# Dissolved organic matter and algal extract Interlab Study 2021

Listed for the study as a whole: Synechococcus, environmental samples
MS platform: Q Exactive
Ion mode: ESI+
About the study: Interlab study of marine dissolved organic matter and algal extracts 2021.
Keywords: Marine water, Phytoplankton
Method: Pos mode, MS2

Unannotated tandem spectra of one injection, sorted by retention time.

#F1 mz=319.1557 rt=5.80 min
114.092 | 35,
119.087 | 30,
164.071 | 29,
185.097 | 31,
196.134 | 44,
213.129 | 30,
255.140 | 28,
273.149 | 45,
301.146 | 39,
319.160 | 100

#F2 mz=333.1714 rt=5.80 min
81.071 | 67,
111.045 | 63,
157.102 | 65,
171.118 | 72,
227.108 | 71,
241.123 | 71,
273.114 | 63,
287.131 | 100,
315.131 | 81,
315.158 | 90

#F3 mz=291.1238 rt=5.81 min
157.102 | 64,
171.117 | 69,
185.097 | 65,
199.113 | 60,
203.107 | 84,
217.123 | 65,
231.100 | 64,
245.117 | 100,
259.147 | 64,
273.117 | 66

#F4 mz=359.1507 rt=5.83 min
81.071 | 52,
95.087 | 55,
107.086 | 56,
109.102 | 43,
114.128 | 55,
299.130 | 46,
313.145 | 58,
324.327 | 46,
341.141 | 43,
359.154 | 100

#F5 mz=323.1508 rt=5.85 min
59.050 | 94,
145.102 | 48,
161.097 | 54,
203.108 | 48,
231.138 | 49,
259.134 | 68,
277.145 | 57,
305.141 | 82,
306.204 | 49,
323.153 | 100

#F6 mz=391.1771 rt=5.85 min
107.086 | 38,
109.066 | 48,
119.086 | 44,
149.024 | 62,
285.150 | 44,
327.161 | 40,
345.140 | 39,
345.170 | 49,
373.172 | 59,
391.180 | 100

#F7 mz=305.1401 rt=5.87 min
157.102 | 37,
171.117 | 32,
182.119 | 50,
199.113 | 40,
213.128 | 34,
217.123 | 31,
245.116 | 39,
259.134 | 58,
287.131 | 39,
305.144 | 100

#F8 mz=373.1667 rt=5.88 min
83.050 | 48,
86.097 | 72,
93.071 | 57,
95.050 | 44,
105.071 | 43,
107.086 | 45,
109.066 | 52,
119.087 | 50,
327.163 | 45,
373.170 | 100

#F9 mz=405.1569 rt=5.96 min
93.071 | 54,
95.050 | 56,
105.071 | 65,
107.086 | 64,
131.087 | 65,
173.133 | 100,
341.142 | 54,
341.174 | 55,
359.149 | 61,
387.143 | 80

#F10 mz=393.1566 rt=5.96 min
107.086 | 44,
109.066 | 46,
227.108 | 42,
269.118 | 40,
315.125 | 45,
329.140 | 58,
347.151 | 52,
375.144 | 66,
375.191 | 42,
393.151 | 100

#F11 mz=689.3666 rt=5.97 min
95.050 | 2,
176.108 | 50,
177.115 | 15,
206.119 | 15,
234.113 | 4,
601.351 | 42,
602.355 | 9,
689.368 | 100

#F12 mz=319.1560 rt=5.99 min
136.076 | 47,
164.071 | 64,
171.118 | 32,
199.113 | 33,
213.128 | 39,
259.132 | 34,
273.113 | 34,
273.150 | 56,
301.146 | 44,
319.159 | 100

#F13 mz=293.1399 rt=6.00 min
159.118 | 38,
173.097 | 44,
187.113 | 47,
205.123 | 35,
229.123 | 41,
233.117 | 42,
247.133 | 47,
275.130 | 53,
276.126 | 54,
293.142 | 100

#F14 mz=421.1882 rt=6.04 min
83.050 | 69,
95.050 | 74,
95.087 | 70,
107.086 | 73,
109.066 | 86,
119.086 | 82,
216.176 | 100,
297.151 | 76,
357.172 | 89,
403.186 | 79

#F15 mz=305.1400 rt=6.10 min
157.102 | 37,
171.118 | 41,
199.113 | 44,
217.123 | 36,
231.139 | 35,
241.124 | 38,
245.116 | 48,
259.135 | 63,
287.130 | 45,
305.144 | 100

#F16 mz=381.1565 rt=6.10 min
83.050 | 68,
187.113 | 53,
229.124 | 55,
257.119 | 58,
271.135 | 54,
275.128 | 55,
303.126 | 60,
317.140 | 62,
363.146 | 82,
381.152 | 100

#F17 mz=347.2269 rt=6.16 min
69.071 | 14,
81.071 | 19,
93.071 | 12,
95.087 | 19,
97.102 | 13,
105.071 | 14,
109.102 | 12,
119.086 | 18,
301.145 | 16,
347.227 | 100

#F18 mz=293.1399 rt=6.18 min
91.055 | 45,
119.086 | 43,
159.118 | 41,
187.113 | 47,
219.139 | 51,
229.123 | 45,
247.134 | 58,
275.130 | 50,
276.126 | 44,
293.141 | 100

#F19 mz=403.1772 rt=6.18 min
93.071 | 98,
95.050 | 79,
97.066 | 74,
107.087 | 97,
109.066 | 94,
119.087 | 100,
121.102 | 77,
123.081 | 76,
357.173 | 93,
385.169 | 95

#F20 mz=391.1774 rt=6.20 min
149.024 | 69,
257.129 | 79,
271.135 | 44,
285.150 | 44,
313.146 | 42,
327.162 | 53,
331.158 | 50,
345.172 | 55,
355.157 | 43,
373.170 | 100

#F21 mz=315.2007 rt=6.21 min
69.071 | 18,
81.071 | 21,
83.087 | 15,
95.087 | 22,
105.071 | 14,
107.087 | 13,
109.102 | 24,
119.086 | 16,
143.017 | 14,
315.203 | 100

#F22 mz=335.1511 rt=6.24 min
114.092 | 46,
131.119 | 41,
229.122 | 45,
257.120 | 34,
267.244 | 32,
271.135 | 40,
275.130 | 33,
289.145 | 49,
317.142 | 57,
335.152 | 100

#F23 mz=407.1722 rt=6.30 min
93.071 | 46,
107.086 | 47,
109.066 | 42,
119.086 | 63,
123.081 | 44,
283.135 | 47,
343.156 | 60,
361.168 | 44,
389.160 | 66,
407.172 | 100

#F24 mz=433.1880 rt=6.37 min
81.071 | 68,
107.087 | 74,
109.066 | 63,
119.086 | 62,
121.102 | 55,
211.113 | 55,
322.159 | 54,
358.134 | 84,
415.180 | 78,
433.192 | 100

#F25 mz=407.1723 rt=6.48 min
81.071 | 55,
93.071 | 60,
94.066 | 91,
109.066 | 63,
119.086 | 62,
157.102 | 57,
343.156 | 54,
389.158 | 67,
389.281 | 59,
407.169 | 100

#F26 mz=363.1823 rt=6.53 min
93.071 | 63,
95.087 | 66,
107.087 | 79,
157.102 | 60,
171.117 | 65,
299.166 | 85,
317.140 | 71,
317.177 | 75,
345.135 | 84,
345.171 | 100

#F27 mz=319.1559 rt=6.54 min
157.102 | 26,
171.118 | 27,
199.113 | 27,
213.128 | 36,
241.123 | 26,
255.139 | 34,
259.135 | 36,
273.150 | 54,
301.145 | 46,
319.157 | 100

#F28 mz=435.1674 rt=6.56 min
81.071 | 78,
93.071 | 81,
95.050 | 75,
95.087 | 84,
105.071 | 76,
107.087 | 85,
109.066 | 100,
119.086 | 78,
123.081 | 90,
435.163 | 96

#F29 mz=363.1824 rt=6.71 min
95.087 | 29,
107.087 | 34,
257.118 | 28,
299.166 | 33,
303.124 | 27,
317.144 | 30,
317.172 | 29,
327.161 | 29,
345.172 | 48,
363.187 | 100

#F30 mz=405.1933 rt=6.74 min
81.071 | 76,
83.050 | 69,
95.087 | 73,
107.086 | 78,
109.066 | 81,
119.087 | 83,
133.102 | 77,
341.178 | 73,
359.187 | 68,
387.188 | 100
